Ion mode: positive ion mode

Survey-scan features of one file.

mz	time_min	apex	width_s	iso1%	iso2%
112.005	0.70	2.4e2	5	-	-
640.879	0.70	1.5e2	3	-	-
225.988	0.70	1.3e2	3	-	-
382.926	0.70	1.1e2	4	-	-
268.946	0.70	1.1e2	3	-	-
641.868	0.70	1.0e2	3	-	-
669.834	0.70	9.8e1	3	-	-
183.964	0.70	9.2e1	4	-	-
642.868	0.70	8.8e1	4	-	-
383.926	0.70	6.5e1	3	-	-
223.988	0.71	3.3e2	3	-	-
182.961	0.71	3.0e2	4	-	-
140.961	0.71	2.8e2	5	-	-
111.009	0.71	2.5e2	4	-	-
213.914	0.71	2.3e2	4	-	-
200.972	0.71	2.2e2	4	-	-
254.941	0.71	1.9e2	4	-	-
638.878	0.71	1.3e2	3	-	-
151.035	0.71	1.1e2	4	-	-
184.961	0.71	1.1e2	3	-	-
112.968	0.71	1.0e2	4	-	-
384.925	0.71	9.0e1	3	-	-
202.971	0.71	9.0e1	4	-	-
299.898	0.71	8.8e1	4	-	-
670.834	0.71	8.4e1	3	-	-
414.882	0.71	7.6e1	2	-	-
444.829	0.71	7.3e1	3	-	-
415.876	0.71	6.9e1	3	-	-
110.001	0.72	7.3e2	3	-	-
114.988	0.72	1.3e2	4	-	-
128.019	0.72	1.2e2	4	-	-
231.922	0.72	9.9e1	3	-	-
255.943	0.72	8.9e1	4	-	-
201.973	0.72	7.2e1	4	-	-
413.872	0.73	1.2e2	4	-	-
214.914	0.73	8.6e1	4	-	-
526.754	0.78	4.1e2	3	-	-
442.793	0.78	3.3e2	4	-	-
274.872	0.78	2.8e2	4	-	-
964.534	0.78	1.9e2	3	-	-
796.612	0.78	1.8e2	3	-	-
1046.501	0.78	1.7e2	3	-	-
778.633	0.78	1.6e2	3	-	-
694.677	0.78	1.6e2	3	-	-
946.558	0.78	1.6e2	2	-	-
610.715	0.78	1.5e2	3	-	-
1030.513	0.78	1.3e2	3	64	-
1216.423	0.78	1.2e2	3	-	-
358.835	0.78	1.2e2	3	-	-
1284.395	0.78	9.3e1	2	-	-
1200.440	0.78	8.5e1	3	-	-
276.873	0.78	7.3e1	3	-	-
612.711	0.78	7.3e1	3	-	-
1452.325	0.78	7.1e1	3	-	-
846.618	0.78	6.1e1	4	-	-
206.879	0.79	2.0e3	3	-	-
542.724	0.79	1.7e3	3	-	-
458.764	0.79	1.3e3	3	8	49
544.723	0.79	9.0e2	3	-	-
794.610	0.79	2.8e2	3	-	-
374.806	0.79	2.8e2	3	-	-
710.650	0.79	2.7e2	3	-	-
878.569	0.79	2.4e2	4	-	-
546.725	0.79	2.3e2	4	-	-
528.751	0.79	2.2e2	3	-	-
962.531	0.79	2.1e2	3	-	-
1048.491	0.79	2.0e2	2	-	-
294.843	0.79	1.6e2	3	-	-
462.762	0.79	1.4e2	3	-	-
1136.420	0.79	1.4e2	2	-	-
444.792	0.79	1.2e2	2	-	-
190.911	0.79	1.1e2	3	-	-
1384.336	0.79	1.0e2	3	-	-
1218.410	0.79	1.0e2	2	-	-
1050.487	0.79	1.0e2	4	-	-
1124.453	0.79	9.9e1	3	71	-
1298.382	0.79	8.7e1	3	-	-
952.521	0.79	8.3e1	3	-	-
1198.430	0.79	8.0e1	3	-	-
1131.458	0.79	7.7e1	3	-	-
1049.478	0.79	7.6e1	2	-	-
882.565	0.79	7.4e1	3	-	-
998.525	0.79	6.9e1	2	-	-
714.643	0.79	6.6e1	2	-	-
1007.502	0.79	5.7e1	3	-	-
290.842	0.79	3.5e3	3	5	36
122.921	0.79	1.1e3	4	-	-
208.884	0.79	7.4e2	3	-	-
626.689	0.79	2.9e2	4	-	-
124.923	0.79	2.5e2	3	-	-
880.571	0.79	2.3e2	3	-	-
632.648	0.79	2.3e2	2	-	-
716.611	0.79	2.2e2	2	-	-
712.649	0.79	2.1e2	3	-	-
628.689	0.79	1.7e2	3	-	-
800.568	0.79	1.6e2	2	-	-
718.609	0.79	1.6e2	2	-	-
884.531	0.79	1.3e2	2	-	-
1220.382	0.79	8.6e1	2	-	-
798.609	0.79	7.5e1	3	-	-
212.848	0.81	4.2e2	2	-	-
756.575	0.82	6.9e1	2	-	-
174.894	0.83	2.1e2	4	-	-
184.071	0.83	1.8e2	3	-	-
147.075	0.84	3.1e2	4	-	-
305.134	0.84	1.4e2	4	-	-
134.046	0.84	8.5e1	4	-	-
148.057	0.85	5.8e2	3	-	-
130.047	0.85	4.2e2	4	-	-
104.070	0.85	2.1e2	3	-	-
102.054	0.85	1.2e2	3	-	-
215.018	0.87	1.3e2	4	-	-
177.062	0.87	6.7e1	3	-	-
219.025	0.88	1.7e2	4	-	-
455.111	0.90	9.6e2	2	-	-
381.077	0.90	2.2e2	3	-	-
457.112	0.90	1.5e2	2	-	-
293.061	0.90	4.5e2	3	-	-
138.053	0.90	2.9e2	3	-	-
263.014	0.92	3.4e2	7	-	-
116.068	0.92	2.8e2	3	-	-
490.176	0.93	2.7e2	4	20	-
543.127	0.94	9.0e2	3	19	18
325.110	0.94	7.3e2	3	13	-
335.062	0.94	3.9e2	3	-	-
343.121	0.94	3.7e2	3	-	-
127.038	0.94	2.9e2	3	-	-
145.048	0.94	2.2e2	3	-	-
705.179	0.94	2.2e2	2	40	-
163.060	0.94	1.4e2	3	-	-
361.134	0.94	1.4e2	2	-	-
489.190	0.94	1.2e2	3	-	-
261.037	0.94	9.8e1	4	-	-
527.155	0.94	8.0e1	4	-	-
666.177	0.94	6.7e1	3	-	-
1749.529	0.94	6.2e1	3	-	-
348.066	0.95	7.0e2	3	-	-
276.117	0.95	2.9e2	3	-	-
1065.308	0.95	1.5e2	4	58	25
277.105	0.95	1.5e2	2	-	-
123.055	0.95	1.1e2	2	-	-
279.047	0.95	1.1e2	3	-	-
712.188	0.95	9.9e1	3	57	-
558.085	0.95	8.6e1	4	-	-
381.064	0.96	3.1e3	6	-	-
382.074	0.96	9.0e2	5	-	-
383.075	0.96	7.6e2	5	15	-
723.190	0.96	4.7e2	4	24	13
365.102	0.96	4.5e2	6	17	-
738.146	0.96	1.8e2	4	60	23
476.160	0.96	1.1e2	3	-	-
576.094	0.96	1.1e2	4	32	-
484.111	0.96	6.9e1	3	-	-
514.125	0.96	6.9e1	3	-	-
836.125	0.96	6.0e1	5	-	-
414.041	0.96	5.8e1	4	-	-
396.034	0.97	9.4e1	7	-	-
837.122	0.97	7.1e1	6	-	-
517.002	0.98	9.2e1	5	-	-
859.116	0.98	7.7e1	4	33	-
118.086	1.00	6.1e1	4	-	-
185.008	1.02	6.2e1	6	-	-
277.965	1.11	6.6e1	9	-	-
348.065	1.31	7.2e2	3	-	-
277.031	1.31	6.4e1	4	-	-
118.087	1.31	5.7e1	4	-	-
349.075	1.32	8.6e1	4	-	-
185.007	1.34	1.5e2	6	-	-
150.058	1.44	9.2e1	5	-	-
133.032	1.44	5.8e1	5	-	-
242.988	1.49	1.2e2	4	-	-
227.016	1.50	1.4e2	2	-	-
169.012	1.50	1.2e2	4	-	-
393.979	1.51	2.2e2	4	-	-
437.969	1.51	1.7e2	3	-	-
139.003	1.51	1.7e2	4	-	-
129.017	1.51	1.5e2	5	-	-
215.017	1.51	1.0e2	4	-	-
438.976	1.52	1.5e2	3	-	-
337.088	1.53	1.6e2	4	22	-
141.960	1.78	5.8e1	22	-	-
130.050	1.81	7.7e1	4	-	-
322.081	1.82	2.2e2	3	18	-
514.124	1.82	7.0e1	4	-	-
330.056	1.83	1.0e2	3	-	-
332.132	1.83	1.4e2	3	-	-
113.034	1.85	9.6e1	4	-	-
182.079	1.89	3.6e2	4	16	-
165.053	1.89	2.6e2	3	-	-
307.077	1.89	2.1e2	4	29	-
136.075	1.89	1.5e2	3	-	-
613.151	1.89	1.4e2	3	23	-
101.022	1.89	1.3e2	5	-	-
346.054	1.89	1.3e2	3	-	-
289.971	1.89	6.1e1	3	-	-
407.999	1.89	6.0e1	3	-	-
308.081	1.89	5.7e1	5	-	-
101.024	1.90	1.0e2	4	-	-
132.101	1.97	2.3e2	3	-	-
269.106	1.99	2.8e2	3	-	-
132.099	2.05	3.7e2	3	9	-
334.159	2.14	7.7e1	3	-	-
158.961	2.16	7.1e1	22	-	-
229.156	2.17	9.6e1	4	13	-
229.154	2.18	7.0e1	5	17	-
158.960	2.37	7.3e1	4	-	-
166.083	2.55	5.1e2	3	-	-
120.078	2.56	4.4e2	3	12	-
130.967	2.60	6.2e1	101	-	-
384.116	2.65	6.3e1	3	-	-
219.135	2.74	9.0e1	3	-	-
158.963	2.75	7.4e1	5	-	-
219.052	2.86	7.5e1	3	-	-
474.167	2.93	2.6e2	3	28	-
319.135	2.94	1.5e2	3	-	-
501.121	3.06	6.4e1	3	-	-
448.192	3.15	3.6e2	3	24	-
205.098	3.20	1.2e2	3	-	-
188.069	3.20	3.3e2	3	16	-
561.239	3.26	2.1e2	3	30	-
611.163	3.52	6.2e1	4	-	-
347.134	3.55	9.2e1	3	-	-
581.143	3.61	4.3e3	3	35	10
603.129	3.61	1.3e2	4	-	-
563.140	3.62	9.2e1	3	27	-
436.173	3.64	1.0e2	10	-	-
401.159	3.71	7.0e1	3	-	-
595.162	3.78	1.2e2	4	35	-
634.059	3.80	9.7e1	4	-	-
607.599	3.80	7.3e1	3	115	-
582.151	3.81	3.8e3	3	34	8
580.138	3.81	2.7e2	4	-	-
1161.293	3.81	2.7e2	3	52	21
563.135	3.81	2.3e2	4	30	-
603.130	3.81	2.0e2	7	-	-
613.138	3.81	1.9e2	4	28	-
579.133	3.81	1.7e2	3	-	-
1214.202	3.81	1.3e2	2	107	-
597.143	3.81	7.4e1	5	-	-
1183.279	3.81	1.0e2	4	-	-
680.065	3.81	7.5e1	4	-	-
581.142	3.86	4.4e3	4	-	-
245.186	3.87	8.1e1	3	-	-
565.146	3.89	4.0e3	3	37	11
233.082	3.91	6.7e1	3	-	-
611.149	3.93	5.6e3	2	-	-
612.162	3.93	2.2e3	3	28	8
633.141	3.93	1.6e2	4	34	-
610.150	3.93	1.6e2	3	-	-
449.103	3.93	1.5e2	4	-	-
664.072	3.93	1.3e2	4	-	-
665.075	3.93	1.3e2	4	34	-
643.149	3.93	1.1e2	3	-	-
1221.293	3.93	6.2e1	2	-	-
727.203	3.98	1.2e2	3	-	-
595.164	4.01	1.7e2	3	-	-
337.053	4.02	7.1e1	3	-	-
592.110	4.05	6.2e1	3	46	-
587.135	4.06	2.7e2	4	36	-
1183.218	4.06	1.3e2	3	49	-
618.065	4.06	9.0e1	3	-	-
245.184	4.06	7.1e1	2	-	-
664.071	4.06	6.2e1	4	69	-
566.154	4.07	4.1e3	3	31	7
547.141	4.07	3.9e2	3	33	-
1129.301	4.07	2.5e2	2	51	-
1151.283	4.07	1.5e2	3	66	32
1695.464	4.07	8.5e1	2	-	-
957.140	4.08	9.3e1	2	-	-
956.135	4.08	8.6e1	3	-	-
727.205	4.08	8.0e1	3	-	-
340.073	4.09	4.0e2	3	22	-
730.042	4.09	8.3e1	3	-	-
434.016	4.09	5.9e1	3	-	-
611.160	4.11	1.1e2	4	35	-
449.100	4.13	1.5e3	3	26	7
448.095	4.13	8.2e1	3	-	-
773.190	4.15	6.9e2	3	36	11
618.063	4.15	7.3e1	4	-	-
547.143	4.16	1.8e2	3	34	9
565.146	4.17	4.5e3	4	38	10
587.134	4.17	1.9e2	5	-	-
303.142	4.18	8.1e1	3	-	-
595.161	4.22	1.3e3	3	-	-
236.179	4.26	3.8e2	4	-	-
649.081	4.29	1.1e2	3	-	-
617.145	4.30	2.0e2	3	27	-
648.072	4.30	1.5e2	3	-	-
595.159	4.30	4.1e3	4	46	14
480.220	4.35	2.6e2	3	-	-
481.229	4.35	7.8e1	3	-	-
395.094	4.39	1.0e2	3	-	-
179.070	4.39	8.8e1	3	-	-
757.194	4.40	9.1e2	3	41	13
625.164	4.42	6.0e3	3	-	-
787.205	4.42	4.5e3	3	38	12
626.176	4.42	2.1e3	3	30	7
482.236	4.42	2.6e2	3	31	-
463.119	4.42	1.3e2	3	-	-
678.089	4.42	1.2e2	4	-	-
679.088	4.42	1.0e2	3	-	-
809.187	4.42	9.2e1	3	35	-
841.126	4.42	6.7e1	4	-	-
647.152	4.43	1.7e2	3	31	-
819.196	4.43	7.6e1	3	-	-
535.141	4.46	4.0e2	3	35	-
480.220	4.46	2.6e2	4	26	-
579.167	4.48	1.6e2	3	-	-
482.237	4.51	1.5e2	3	-	-
683.142	4.53	2.8e2	4	33	11
595.163	4.55	2.3e2	4	-	-
433.113	4.56	2.1e2	4	20	-
433.109	4.57	1.9e2	3	22	-
757.194	4.58	7.8e2	3	40	9
787.203	4.60	7.2e2	3	43	16
347.166	4.63	1.6e2	3	-	-
581.147	4.63	1.5e2	3	23	-
339.070	4.64	1.3e2	3	28	-
503.185	4.66	1.1e2	3	-	-
593.145	4.66	1.0e2	3	24	-
147.044	4.69	7.9e1	3	-	-
463.121	4.72	2.2e2	3	-	-
449.101	4.74	1.2e3	3	23	6
450.111	4.74	2.9e2	4	24	-
448.096	4.74	6.3e1	3	-	-
339.071	4.75	6.8e1	3	-	-
479.113	4.77	1.7e2	3	-	-
321.058	4.78	7.1e1	2	-	-
801.216	4.85	7.3e3	3	38	12
823.202	4.85	1.6e2	4	-	-
854.131	4.85	9.6e1	4	-	-
741.197	4.86	5.8e2	3	41	14
177.055	4.86	6.7e1	3	-	-
493.131	4.87	2.8e2	3	28	-
331.079	4.87	2.7e2	3	23	-
771.208	4.88	6.0e3	3	37	12
825.130	4.88	9.8e1	3	41	-
793.189	4.90	1.5e2	4	47	22
655.184	4.91	1.7e2	3	-	-
579.168	4.96	1.5e2	3	34	-
639.187	5.04	1.2e3	3	31	9
609.179	5.07	3.9e2	4	30	9
577.152	5.10	4.1e2	3	36	9
625.172	5.12	2.8e2	3	34	-
317.027	5.13	7.2e1	5	28	-
595.167	5.14	1.3e2	5	-	-
595.162	5.15	1.0e2	5	-	-
771.210	5.16	1.3e2	3	43	15
801.218	5.16	1.1e2	3	-	-
433.109	5.20	1.6e2	3	24	-
353.085	5.24	1.8e2	3	20	-
859.186	5.26	3.5e2	4	45	19
493.120	5.30	4.0e3	4	37	-
985.254	5.30	9.0e2	3	51	19
495.138	5.30	4.1e2	3	24	-
1038.172	5.30	1.3e2	3	85	-
1531.307	5.30	6.9e1	3	-	-
1007.241	5.30	5.9e1	3	-	-
331.077	5.31	9.3e1	4	-	-
592.046	5.32	6.0e1	4	-	-
463.118	5.33	9.2e2	3	25	6
214.179	5.33	2.0e2	3	-	-
845.208	5.34	6.8e1	4	-	-
659.197	5.47	8.0e1	3	-	-
689.204	5.54	5.2e2	3	40	11
719.215	5.54	2.6e2	4	37	11
515.149	5.54	8.2e1	4	-	-
759.206	5.54	6.8e1	4	-	-
659.193	5.64	1.5e2	3	-	-
801.223	5.67	1.8e2	4	39	16
689.203	5.72	6.0e2	4	34	8
771.212	5.75	6.5e1	3	45	-
130.967	5.78	6.3e1	89	-	-
211.133	6.00	7.0e1	4	-	-
111.018	6.05	6.3e1	53	-	-
689.205	6.14	7.0e1	6	-	-
128.952	6.31	6.0e1	71	-	-
130.966	6.65	6.8e1	134	-	-
158.961	6.74	1.3e2	189	-	-
128.952	6.91	6.4e1	16	-	-
497.141	7.01	6.2e1	3	-	-
128.953	7.05	5.7e1	7	-	-
331.078	7.08	4.7e2	5	-	-
332.086	7.08	9.9e1	5	-	-
527.151	7.10	2.0e2	4	37	11
301.068	7.13	6.1e1	4	-	-
351.210	7.15	5.1e2	5	20	-
275.197	7.15	4.9e2	5	26	-
293.209	7.15	2.9e2	4	25	-
710.365	7.15	2.4e2	3	-	-
711.371	7.15	1.8e2	3	38	37
383.153	7.15	7.2e1	3	-	-
374.287	7.15	6.0e1	4	-	-
364.131	7.16	1.4e2	5	30	-
195.136	7.16	1.2e2	4	-	-
497.140	7.21	6.0e1	5	-	-
527.154	7.29	1.2e2	3	49	-
113.964	7.29	6.9e1	274	-	-
128.953	7.41	6.1e1	17	-	-
158.961	7.48	1.3e2	85	-	-
